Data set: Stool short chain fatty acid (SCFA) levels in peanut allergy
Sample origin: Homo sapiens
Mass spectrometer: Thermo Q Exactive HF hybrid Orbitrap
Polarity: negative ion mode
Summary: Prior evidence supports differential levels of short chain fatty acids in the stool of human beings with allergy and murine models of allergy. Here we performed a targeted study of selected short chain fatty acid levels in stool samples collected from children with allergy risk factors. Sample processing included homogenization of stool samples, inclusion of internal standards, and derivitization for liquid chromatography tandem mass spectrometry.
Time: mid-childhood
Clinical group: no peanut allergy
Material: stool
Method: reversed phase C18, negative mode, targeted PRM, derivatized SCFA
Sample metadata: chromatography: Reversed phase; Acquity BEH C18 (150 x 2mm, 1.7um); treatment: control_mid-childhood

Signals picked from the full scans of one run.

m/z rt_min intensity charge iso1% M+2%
453.927 9.89 4.7e3 - - -
264.910 9.90 5.2e3 - - -
199.898 9.91 7.6e3 - - -
156.895 9.91 5.1e3 - - -
272.955 9.91 4.8e3 - - -
295.906 9.92 4.9e3 - - -
259.920 9.92 4.8e3 - - -
290.950 9.92 4.8e3 - - -
182.921 9.93 1.5e4 - - -
199.899 9.93 9.3e3 - - -
391.898 9.93 4.9e3 - - -
189.053 9.93 5.5e3 - - -
157.931 9.93 5.2e3 - - -
410.879 9.93 5.2e3 - - -
227.967 9.93 4.9e3 - - -
339.912 9.93 9.2e3 - - -
431.230 9.93 6.5e3 - - -
226.029 9.94 2.4e4 - - -
308.126 9.94 6.0e3 - - -
183.913 9.94 5.4e3 - - -
241.145 9.95 5.3e3 - - -
336.176 9.96 1.3e4 - - -
396.118 9.96 9.3e3 - - -
210.929 9.96 5.0e3 - - -
289.891 9.96 4.8e3 - - -
174.914 9.97 1.9e4 - - -
234.158 9.97 6.0e3 - - -
442.124 9.97 5.6e3 - - -
167.836 9.97 5.6e3 - - -
364.108 9.98 2.2e4 1 25 32
331.080 9.98 2.0e4 - - -
317.893 9.98 5.3e3 - - -
384.863 9.98 5.0e3 - - -
174.998 9.98 1.9e4 - - -
251.127 9.99 1.6e4 - - -
196.947 9.99 7.2e3 - - -
415.867 9.99 5.6e3 - - -
182.921 9.99 1.5e4 - - -
269.907 9.99 8.7e3 - - -
243.011 9.99 5.3e3 - - -
319.114 9.99 5.0e3 - - -
256.940 10.01 9.8e3 - - -
258.936 10.01 7.0e3 - - -
226.900 10.01 5.1e3 - - -
385.881 10.01 4.8e3 - - -
196.946 10.02 7.6e3 - - -
339.911 10.02 7.3e3 - - -
478.257 10.02 5.8e3 - - -
192.945 10.03 5.8e3 - - -
174.915 10.03 1.4e4 - - -
235.864 10.03 1.0e4 - - -
180.931 10.03 7.0e3 - - -
190.948 10.04 2.5e4 - - -
174.996 10.04 1.9e4 - - -
239.015 10.04 4.9e3 - - -
340.824 10.04 2.3e4 - - -
181.016 10.04 9.7e3 - - -
443.169 10.04 6.8e3 - - -
342.822 10.05 1.1e4 - - -
327.164 10.05 6.1e3 - - -
355.159 10.05 6.0e3 - - -
401.883 10.05 4.7e3 - - -
338.826 10.06 1.1e4 - - -
227.129 10.06 4.7e3 - - -
159.886 10.07 5.1e3 - - -
339.912 10.07 8.0e3 - - -
256.102 10.07 5.6e3 - - -
242.176 10.07 5.1e3 - - -
217.928 10.08 2.7e4 - - -
174.914 10.08 2.0e4 - - -
235.862 10.08 1.4e4 - - -
180.929 10.08 9.5e3 - - -
226.900 10.08 5.3e3 - - -
393.081 10.08 1.4e4 - - -
341.095 10.09 9.3e3 - - -
351.124 10.09 2.9e4 1 26 -
387.877 10.09 5.1e3 - - -
435.261 10.09 4.9e3 - - -
215.010 10.10 1.7e4 - - -
235.990 10.10 1.3e4 - - -
368.115 10.10 5.8e3 - - -
202.020 10.10 1.8e4 - - -
165.043 10.10 1.0e4 - - -
227.042 10.10 7.2e3 - - -
366.062 10.10 6.4e3 - - -
168.920 10.10 5.3e3 - - -
289.891 10.10 5.1e3 - - -
202.961 10.10 4.7e3 - - -
242.876 10.11 6.0e3 - - -
172.929 10.12 5.3e3 - - -
456.880 10.12 4.7e3 - - -
169.086 10.13 1.4e4 - - -
222.886 10.13 5.1e3 - - -
468.898 10.13 4.8e3 - - -
264.056 10.13 2.1e4 - - -
361.955 10.13 5.7e3 - - -
339.912 10.14 7.1e3 - - -
394.977 10.14 1.7e4 - - -
237.908 10.14 5.2e3 - - -
198.922 10.14 5.0e3 - - -
386.863 10.14 4.7e3 - - -
354.897 10.15 5.6e3 - - -
261.920 10.15 4.8e3 - - -
210.929 10.15 5.2e3 - - -
211.098 10.16 4.8e3 - - -
165.055 10.16 1.4e4 - - -
301.058 10.17 1.7e4 - - -
317.109 10.17 9.0e3 - - -
157.931 10.17 4.8e3 - - -
339.912 10.17 8.3e3 - - -
325.149 10.17 7.0e3 - - -
183.913 10.17 5.1e3 - - -
190.948 10.18 7.3e3 - - -
196.947 10.18 6.7e3 - - -
423.288 10.18 5.6e3 - - -
341.197 10.18 4.7e3 - - -
256.192 10.18 7.8e3 - - -
199.899 10.18 7.4e3 - - -
411.856 10.18 5.6e3 - - -
323.939 10.19 5.3e3 - - -
366.888 10.19 5.0e3 - - -
339.912 10.19 8.9e3 - - -
360.975 10.19 6.1e3 - - -
492.807 10.19 5.1e3 - - -
212.020 10.20 5.7e3 - - -
287.913 10.20 5.4e3 - - -
309.871 10.20 4.8e3 - - -
174.997 10.21 2.0e4 - - -
235.991 10.21 1.4e4 - - -
205.087 10.21 1.1e4 - - -
181.016 10.21 9.6e3 - - -
207.985 10.21 5.3e3 - - -
187.134 10.21 4.9e3 - - -
368.148 10.21 7.8e3 - - -
188.951 10.22 1.1e4 - - -
269.053 10.22 5.9e3 - - -
391.898 10.22 5.1e3 - - -
261.920 10.22 4.9e3 - - -
166.014 10.22 4.8e3 - - -
174.914 10.22 2.0e4 - - -
182.921 10.22 1.2e4 - - -
220.913 10.22 6.1e3 - - -
242.876 10.22 5.2e3 - - -
272.955 10.22 5.1e3 - - -
169.050 10.22 4.9e3 - - -
453.927 10.23 4.8e3 - - -
429.154 10.24 7.3e3 - - -
182.921 10.24 1.5e4 - - -
423.288 10.24 5.9e3 - - -
480.273 10.25 1.2e4 - - -
161.035 10.26 1.7e4 - - -
365.890 10.26 6.2e3 - - -
172.929 10.26 6.2e3 - - -
217.963 10.27 1.2e4 - - -
300.920 10.27 6.1e3 - - -
196.947 10.28 7.1e3 - - -
174.997 10.28 1.9e4 - - -
381.089 10.28 1.6e4 - - -
235.991 10.28 1.3e4 - - -
181.016 10.28 9.8e3 - - -
276.099 10.29 5.6e3 - - -
308.126 10.29 1.1e4 - - -
387.877 10.29 4.9e3 - - -
174.915 10.30 1.8e4 - - -
315.074 10.30 1.1e4 - - -
378.070 10.30 5.8e3 - - -
415.867 10.30 4.9e3 - - -
410.879 10.30 5.5e3 - - -
386.112 10.31 1.2e4 - - -
369.121 10.31 7.2e3 - - -
339.912 10.31 9.1e3 - - -
288.915 10.32 4.7e3 - - -
174.997 10.32 1.9e4 - - -
235.991 10.33 1.4e4 - - -
241.145 10.33 5.9e3 - - -
243.011 10.33 5.5e3 - - -
341.065 10.33 5.3e3 - - -
221.082 10.33 4.9e3 - - -
379.235 10.33 5.3e3 - - -
207.976 10.34 6.7e3 - - -
365.890 10.34 5.7e3 - - -
368.148 10.34 6.4e3 - - -
242.876 10.34 5.6e3 - - -
345.865 10.34 5.3e3 - - -
329.234 10.35 8.3e3 - - -
267.887 10.35 5.5e3 - - -
261.920 10.36 5.7e3 - - -
174.914 10.36 1.8e4 - - -
235.861 10.36 1.3e4 - - -
180.929 10.36 9.0e3 - - -
401.883 10.36 4.8e3 - - -
173.118 10.37 2.1e4 - - -
276.922 10.37 4.8e3 - - -
215.051 10.37 2.8e4 1 15 -
317.893 10.37 5.1e3 - - -
354.896 10.38 5.8e3 - - -
261.189 10.39 7.1e3 - - -
379.081 10.39 1.6e4 - - -
235.863 10.39 1.0e4 - - -
442.076 10.39 7.7e3 - - -
180.931 10.39 7.2e3 - - -
250.047 10.39 6.7e3 - - -
194.966 10.39 5.2e3 - - -
311.852 10.39 4.8e3 - - -
351.901 10.40 6.8e3 - - -
239.015 10.40 4.8e3 - - -
199.134 10.40 7.7e3 - - -
285.208 10.40 5.0e3 - - -
239.935 10.40 4.7e3 - - -
339.912 10.40 8.8e3 - - -
217.145 10.40 8.0e3 - - -
174.996 10.41 2.0e4 - - -
243.011 10.41 5.4e3 - - -
295.906 10.42 5.1e3 - - -
323.939 10.42 4.8e3 - - -
366.888 10.43 6.7e3 - - -
325.149 10.44 7.4e3 - - -
316.888 10.44 5.4e3 - - -
327.218 10.44 1.3e4 - - -
397.117 10.45 1.4e4 - - -
221.082 10.45 1.2e4 - - -
272.955 10.46 4.9e3 - - -
392.847 10.46 4.9e3 - - -
215.010 10.47 1.8e4 - - -
401.883 10.47 5.2e3 - - -
322.905 10.47 4.9e3 - - -
232.998 10.47 4.8e3 - - -
182.921 10.47 1.2e4 - - -
384.863 10.47 5.2e3 - - -
235.990 10.48 1.4e4 - - -
447.128 10.48 1.1e4 - - -
415.867 10.48 6.1e3 - - -
289.891 10.48 5.8e3 - - -
339.911 10.49 7.4e3 - - -
354.896 10.49 6.0e3 - - -
207.984 10.49 4.9e3 - - -
366.931 10.49 5.1e3 - - -
166.955 10.49 5.1e3 - - -
313.149 10.50 1.0e4 - - -
189.053 10.50 5.0e3 - - -
276.923 10.51 5.0e3 - - -
226.997 10.51 2.7e4 - - -
389.892 10.52 5.0e3 - - -
226.900 10.52 6.5e3 - - -
154.918 10.52 5.6e3 - - -
431.857 10.52 5.0e3 - - -
174.998 10.53 1.3e4 - - -
235.992 10.53 9.1e3 - - -
181.017 10.53 6.8e3 - - -
283.101 10.54 1.5e4 - - -
261.189 10.54 6.9e3 - - -
241.145 10.54 5.2e3 - - -
249.905 10.54 4.7e3 - - -
339.912 10.54 8.7e3 - - -
196.946 10.55 6.8e3 - - -
284.932 10.55 5.2e3 - - -
167.836 10.56 5.1e3 - - -
347.057 10.57 1.4e4 - - -
493.162 10.57 4.9e3 - - -
380.923 10.57 4.7e3 - - -
174.996 10.57 1.9e4 - - -
457.185 10.57 1.4e4 - - -
235.990 10.57 1.4e4 - - -
339.912 10.57 9.9e3 - - -
174.916 10.57 6.6e3 - - -
235.864 10.57 4.8e3 - - -
243.010 10.57 4.7e3 - - -
232.998 10.58 5.4e3 - - -
242.876 10.60 6.2e3 - - -
270.089 10.60 1.2e4 - - -
250.120 10.61 5.3e3 - - -
351.125 10.61 2.2e4 1 27 -
227.129 10.61 2.0e4 - - -
305.119 10.61 1.2e4 - - -
290.198 10.62 2.0e4 - - -
235.862 10.62 1.4e4 - - -
196.025 10.62 4.8e3 - - -
174.914 10.62 2.0e4 - - -
180.929 10.63 9.9e3 - - -
315.058 10.63 6.5e3 - - -
198.922 10.63 5.7e3 - - -
475.198 10.63 5.7e3 - - -
297.048 10.64 7.7e3 - - -
287.913 10.64 6.0e3 - - -
243.160 10.64 5.3e3 - - -
329.234 10.64 9.7e3 - - -
347.100 10.66 1.1e4 - - -
320.081 10.66 5.7e3 - - -
182.921 10.67 1.1e4 - - -
339.912 10.67 9.9e3 - - -
223.902 10.67 7.5e3 - - -
384.863 10.67 4.9e3 - - -
280.939 10.67 4.9e3 - - -
267.887 10.68 5.2e3 - - -
324.185 10.68 6.9e3 - - -
456.880 10.69 4.8e3 - - -
260.183 10.69 5.0e3 - - -
339.912 10.70 8.8e3 - - -
478.866 10.70 5.2e3 - - -
174.997 10.70 1.9e4 - - -
181.016 10.70 9.6e3 - - -
285.993 10.71 4.8e3 - - -
292.871 10.71 4.8e3 - - -
290.874 10.71 5.4e3 - - -
152.022 10.72 1.2e4 - - -
295.882 10.72 5.1e3 - - -
255.151 10.72 2.4e4 - - -
174.914 10.72 1.9e4 - - -
397.091 10.72 6.8e3 - - -
325.149 10.72 5.4e3 - - -
185.118 10.73 5.6e3 - - -
311.852 10.73 4.9e3 - - -
215.010 10.74 1.6e4 - - -
366.888 10.74 4.9e3 - - -
212.020 10.74 4.9e3 - - -
278.971 10.74 4.7e3 - - -
196.947 10.74 7.1e3 - - -
456.862 10.74 5.8e3 - - -
352.873 10.75 5.3e3 - - -
286.097 10.75 2.2e4 - - -
288.094 10.75 7.0e3 - - -
213.873 10.75 5.0e3 - - -
347.011 10.76 5.3e3 - - -
296.126 10.76 6.2e3 - - -
349.009 10.76 4.7e3 - - -
235.990 10.77 1.4e4 - - -
326.855 10.77 5.2e3 - - -
315.182 10.77 8.3e3 - - -
436.102 10.78 2.6e4 1 23 -
182.921 10.78 1.2e4 - - -
329.234 10.78 5.3e3 - - -
354.896 10.78 5.4e3 - - -
456.880 10.78 5.1e3 - - -
239.015 10.79 5.3e3 - - -
283.947 10.79 5.3e3 - - -
441.893 10.80 5.0e3 - - -
339.912 10.80 7.6e3 - - -
172.867 10.80 4.8e3 - - -
174.914 10.81 1.8e4 - - -
235.861 10.81 1.3e4 - - -
180.929 10.81 8.7e3 - - -
415.867 10.82 5.5e3 - - -
174.916 10.82 1.2e4 - - -
273.084 10.83 5.5e3 - - -
341.065 10.83 5.1e3 - - -
343.080 10.84 1.4e4 - - -
188.035 10.84 1.0e4 - - -
223.902 10.84 7.2e3 - - -
259.192 10.84 6.4e3 - - -
226.900 10.84 5.2e3 - - -
202.961 10.84 4.8e3 - - -
272.045 10.85 1.3e4 - - -
299.064 10.85 1.3e4 - - -
182.921 10.85 9.6e3 - - -
456.863 10.85 4.8e3 - - -
187.134 10.85 1.8e4 - - -
272.056 10.85 5.1e3 - - -
273.063 10.86 1.1e4 - - -
347.100 10.86 1.1e4 - - -
221.950 10.86 6.8e3 - - -
351.124 10.86 8.4e3 - - -
339.912 10.86 7.7e3 - - -
194.090 10.86 7.1e3 - - -
305.119 10.86 5.8e3 - - -
356.230 10.87 9.3e3 - - -
235.860 10.89 1.2e4 - - -
167.836 10.89 5.2e3 - - -
274.048 10.89 6.7e3 - - -
177.952 10.89 4.7e3 - - -
481.043 10.90 6.2e3 - - -
265.143 10.92 2.1e4 - - -
174.914 10.92 1.8e4 - - -
235.863 10.93 1.1e4 - - -
333.137 10.93 9.8e3 - - -
333.130 10.93 5.7e3 - - -
380.924 10.94 4.8e3 - - -
269.053 10.97 7.2e3 - - -
215.010 10.98 2.3e4 - - -
